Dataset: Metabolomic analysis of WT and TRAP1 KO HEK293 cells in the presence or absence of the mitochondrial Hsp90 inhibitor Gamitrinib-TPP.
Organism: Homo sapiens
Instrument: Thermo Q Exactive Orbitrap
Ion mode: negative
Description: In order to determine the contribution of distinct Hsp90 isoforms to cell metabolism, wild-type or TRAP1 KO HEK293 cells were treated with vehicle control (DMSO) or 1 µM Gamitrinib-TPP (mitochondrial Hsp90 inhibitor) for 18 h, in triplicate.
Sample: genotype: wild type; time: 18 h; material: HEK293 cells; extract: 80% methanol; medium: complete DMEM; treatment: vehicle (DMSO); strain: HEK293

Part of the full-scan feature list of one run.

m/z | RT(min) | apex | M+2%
193.953 | 12.97 | 2.0e5 | -
179.976 | 12.97 | 4.2e4 | -
178.884 | 12.97 | 3.6e4 | -
137.941 | 12.99 | 3.1e5 | -
336.876 | 12.99 | 5.1e4 | -
207.051 | 12.99 | 2.9e4 | -
96.945 | 13.01 | 9.5e4 | -
423.161 | 13.01 | 3.8e4 | -
144.981 | 13.01 | 2.9e4 | -
432.857 | 13.03 | 2.2e5 | -
428.857 | 13.03 | 1.0e5 | -
160.025 | 13.03 | 7.1e4 | -
289.116 | 13.03 | 6.2e4 | -
572.792 | 13.03 | 6.0e4 | -
182.046 | 13.03 | 2.7e4 | -
352.890 | 13.05 | 2.5e5 | -
212.024 | 13.05 | 1.2e5 | -
335.879 | 13.05 | 1.0e5 | -
147.049 | 13.05 | 4.1e4 | -
412.857 | 13.05 | 3.0e4 | -
154.995 | 13.05 | 2.9e4 | -
752.753 | 13.05 | 2.9e4 | -
654.769 | 13.07 | 4.2e4 | -
127.077 | 13.07 | 4.1e4 | -
296.895 | 13.07 | 3.8e4 | -
360.876 | 13.07 | 3.5e4 | -
194.901 | 13.07 | 3.1e4 | -
681.778 | 13.07 | 3.1e4 | -
534.805 | 13.10 | 1.9e5 | -
474.813 | 13.10 | 1.4e5 | -
458.853 | 13.10 | 1.0e5 | -
145.008 | 13.10 | 5.6e4 | -
139.938 | 13.10 | 4.6e4 | -
197.012 | 13.10 | 4.5e4 | -
454.814 | 13.10 | 4.5e4 | -
120.032 | 13.10 | 3.9e4 | -
98.044 | 13.10 | 3.8e4 | -
548.815 | 13.10 | 3.6e4 | -
122.033 | 13.10 | 3.4e4 | -
219.176 | 13.10 | 3.1e4 | -
169.026 | 13.10 | 3.0e4 | -
532.842 | 13.12 | 1.7e5 | -
630.824 | 13.12 | 9.8e4 | -
135.032 | 13.12 | 7.5e4 | -
136.041 | 13.12 | 5.7e4 | -
119.025 | 13.12 | 4.4e4 | -
155.010 | 13.12 | 3.2e4 | -
139.999 | 13.12 | 2.8e4 | -
394.846 | 13.14 | 3.5e5 | -
103.004 | 13.14 | 1.4e5 | -
378.887 | 13.14 | 4.7e4 | -
128.072 | 13.14 | 2.9e4 | -
376.836 | 13.14 | 2.8e4 | -
395.130 | 13.14 | 2.7e4 | -
242.991 | 13.16 | 4.5e5 | -
284.948 | 13.16 | 1.7e5 | -
365.120 | 13.16 | 1.2e5 | -
172.025 | 13.16 | 6.7e4 | -
463.098 | 13.16 | 4.8e4 | -
302.958 | 13.16 | 3.2e4 | -
289.033 | 13.18 | 3.6e5 | -
387.010 | 13.18 | 1.5e5 | -
264.973 | 13.18 | 3.7e4 | -
145.010 | 13.20 | 4.9e4 | -
652.806 | 13.20 | 4.0e4 | -
450.839 | 13.20 | 3.8e4 | -
156.042 | 13.20 | 2.8e4 | -
480.982 | 13.25 | 2.4e5 | -
96.973 | 13.25 | 1.7e5 | -
133.008 | 13.25 | 1.4e5 | -
454.839 | 13.25 | 1.1e5 | -
133.007 | 13.25 | 1.0e5 | -
602.032 | 13.25 | 4.6e4 | -
173.009 | 13.25 | 4.2e4 | -
308.118 | 13.25 | 3.3e4 | -
100.986 | 13.25 | 3.3e4 | -
128.040 | 13.25 | 3.0e4 | -
119.039 | 13.25 | 2.9e4 | -
472.823 | 13.25 | 2.8e4 | -
504.053 | 13.27 | 2.5e5 | -
241.012 | 13.27 | 5.8e4 | -
96.995 | 13.27 | 5.2e4 | -
412.870 | 13.27 | 4.7e4 | -
564.021 | 13.27 | 4.2e4 | -
163.025 | 13.27 | 3.9e4 | -
390.102 | 13.27 | 3.8e4 | -
188.057 | 13.29 | 3.1e5 | -
434.865 | 13.29 | 1.8e5 | -
241.060 | 13.29 | 1.3e5 | -
526.035 | 13.29 | 9.8e4 | -
281.979 | 13.29 | 8.0e4 | -
264.109 | 13.29 | 7.9e4 | -
428.058 | 13.29 | 7.8e4 | -
280.983 | 13.29 | 7.6e4 | -
624.017 | 13.29 | 5.8e4 | -
450.106 | 13.29 | 5.3e4 | -
392.060 | 13.29 | 4.5e4 | -
184.002 | 13.31 | 3.8e5 | -
133.009 | 13.31 | 3.2e5 | -
466.043 | 13.31 | 8.0e4 | -
194.997 | 13.31 | 7.1e4 | -
167.001 | 13.31 | 5.7e4 | -
222.008 | 13.31 | 5.7e4 | -
414.062 | 13.31 | 5.7e4 | -
352.914 | 13.31 | 5.4e4 | -
338.989 | 13.31 | 5.2e4 | -
133.003 | 13.31 | 5.1e4 | -
554.826 | 13.31 | 4.3e4 | -
574.800 | 13.31 | 3.9e4 | -
140.994 | 13.31 | 3.3e4 | -
183.103 | 13.31 | 2.9e4 | -
381.115 | 13.31 | 2.7e4 | -
294.083 | 13.33 | 2.6e5 | -
133.021 | 13.33 | 1.5e5 | -
132.974 | 13.33 | 1.2e5 | -
254.937 | 13.33 | 7.6e4 | -
350.950 | 13.33 | 2.9e4 | -
238.911 | 13.33 | 2.8e4 | -
237.981 | 13.35 | 6.1e4 | -
457.158 | 13.35 | 6.0e4 | -
476.821 | 13.35 | 5.2e4 | -
478.097 | 13.35 | 4.6e4 | -
275.022 | 13.37 | 1.8e5 | -
239.035 | 13.37 | 1.7e5 | -
238.977 | 13.37 | 1.6e5 | -
308.969 | 13.37 | 1.4e5 | -
252.973 | 13.37 | 1.0e5 | -
449.082 | 13.37 | 6.6e4 | -
308.992 | 13.37 | 5.7e4 | -
352.861 | 13.37 | 5.0e4 | -
274.026 | 13.37 | 4.6e4 | -
152.047 | 13.37 | 3.1e4 | -
111.031 | 13.37 | 3.0e4 | -
336.887 | 13.40 | 2.1e5 | -
319.044 | 13.40 | 1.5e5 | -
456.847 | 13.40 | 6.0e4 | -
396.854 | 13.40 | 3.5e4 | -
159.030 | 13.40 | 3.3e4 | -
351.105 | 13.42 | 2.6e5 | -
71.014 | 13.42 | 2.5e5 | -
303.013 | 13.42 | 1.1e5 | -
356.862 | 13.42 | 8.1e4 | -
133.024 | 13.42 | 6.7e4 | -
215.018 | 13.42 | 3.1e4 | -
122.033 | 13.42 | 3.1e4 | -
154.026 | 13.42 | 3.0e4 | -
272.948 | 13.44 | 2.9e5 | -
270.039 | 13.44 | 7.2e4 | -
131.986 | 13.44 | 4.1e4 | -
417.021 | 13.46 | 4.0e4 | -
312.823 | 13.46 | 3.2e4 | -
133.032 | 13.46 | 3.0e4 | -
316.954 | 13.48 | 4.4e5 | -
394.932 | 13.48 | 1.5e5 | -
315.958 | 13.48 | 1.1e5 | -
314.966 | 13.50 | 3.4e5 | -
210.008 | 13.50 | 2.2e5 | -
235.992 | 13.50 | 1.3e5 | -
392.943 | 13.50 | 9.0e4 | -
313.463 | 13.50 | 9.0e4 | -
96.973 | 13.50 | 7.7e4 | -
326.935 | 13.50 | 7.5e4 | -
587.033 | 13.50 | 6.2e4 | -
701.952 | 13.50 | 4.3e4 | -
393.045 | 13.50 | 3.7e4 | -
120.038 | 13.52 | 2.0e5 | -
150.002 | 13.52 | 8.0e4 | -
313.969 | 13.52 | 7.7e4 | -
685.016 | 13.52 | 4.9e4 | -
604.971 | 13.52 | 4.5e4 | -
320.453 | 13.52 | 4.0e4 | -
238.982 | 13.52 | 3.8e4 | -
248.973 | 13.52 | 3.5e4 | -
392.904 | 13.52 | 3.2e4 | -
393.935 | 13.52 | 3.0e4 | -
281.464 | 13.54 | 2.9e5 | -
723.924 | 13.54 | 1.5e5 | -
535.038 | 13.54 | 6.9e4 | -
324.946 | 13.54 | 5.6e4 | -
584.943 | 13.54 | 3.5e4 | -
436.803 | 13.54 | 3.4e4 | -
543.944 | 13.54 | 3.3e4 | -
330.060 | 13.54 | 3.1e4 | -
237.903 | 13.54 | 2.7e4 | -
294.485 | 13.56 | 3.9e5 | -
527.972 | 13.56 | 3.8e5 | -
625.951 | 13.56 | 3.0e5 | -
516.973 | 13.56 | 2.8e5 | -
301.475 | 13.56 | 1.4e5 | -
282.462 | 13.56 | 1.2e5 | -
246.968 | 13.56 | 1.2e5 | -
576.955 | 13.56 | 8.5e4 | -
252.993 | 13.56 | 6.4e4 | -
674.937 | 13.56 | 4.6e4 | -
566.466 | 13.56 | 4.1e4 | -
378.982 | 13.56 | 4.0e4 | -
349.054 | 13.56 | 3.9e4 | -
821.909 | 13.56 | 3.2e4 | -
232.925 | 13.56 | 3.1e4 | -
252.491 | 13.58 | 4.4e5 | -
